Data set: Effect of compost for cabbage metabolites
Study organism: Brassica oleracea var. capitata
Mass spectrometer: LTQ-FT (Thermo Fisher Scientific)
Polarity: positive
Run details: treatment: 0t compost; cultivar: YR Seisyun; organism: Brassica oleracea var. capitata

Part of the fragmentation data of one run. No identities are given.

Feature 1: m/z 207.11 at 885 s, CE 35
151.15: 100,
133.10: 47,
145.12: 33,
89.17: 23,
190.06: 9,
189.06: 8,
175.09: 3,
166.08: 3,
179.09: 2,
163.05: 2

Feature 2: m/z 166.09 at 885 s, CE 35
120.14: 100,
149.15: 5

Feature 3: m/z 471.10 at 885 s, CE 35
342.03: 100,
396.20: 68,
308.14: 24,
453.09: 23,
267.08: 9,
179.12: 9,
256.20: 7,
274.12: 6,
325.17: 5,
278.10: 5

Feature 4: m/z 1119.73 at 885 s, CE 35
400.60: 100,
1033.08: 78,
922.75: 57,
988.51: 38,
654.98: 30,
634.30: 27,
1102.14: 24

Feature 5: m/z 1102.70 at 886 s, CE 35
665.33: 100,
666.30: 80,
1084.54: 40,
647.25: 25,
485.26: 23,
648.26: 21,
486.24: 20,
1044.58: 14,
1083.55: 13,
607.26: 10

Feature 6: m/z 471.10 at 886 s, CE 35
342.11: 100,
396.12: 72,
308.18: 27,
453.13: 23,
267.11: 10,
179.10: 9,
325.15: 7,
199.17: 5,
256.32: 4,
278.07: 4

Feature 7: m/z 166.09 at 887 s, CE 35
120.15: 100,
149.16: 4

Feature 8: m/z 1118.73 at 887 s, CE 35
1018.80: 100,
886.05: 11,
908.63: 10

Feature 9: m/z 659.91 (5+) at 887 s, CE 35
726.95: 100,
697.79: 95,
752.32: 78,
649.03: 75,
816.55: 58,
840.28: 47,
391.20: 43,
490.22: 40,
873.87: 37,
702.34: 34

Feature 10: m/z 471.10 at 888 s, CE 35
341.98: 100,
396.13: 85,
308.11: 32,
453.09: 24,
267.00: 10,
179.07: 10,
274.13: 5,
325.13: 4,
256.14: 4,
278.10: 4

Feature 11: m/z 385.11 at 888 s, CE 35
223.07: 100,
146.18: 10,
367.13: 7,
352.19: 4,
289.06: 3,
265.18: 2,
349.10: 2,
252.08: 2,
331.12: 1,
247.04: 1

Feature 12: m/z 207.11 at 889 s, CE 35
151.10: 100,
133.18: 47,
145.19: 34,
89.23: 23,
190.09: 8,
189.11: 7,
161.15: 3,
101.13: 3,
175.02: 2,
163.15: 2
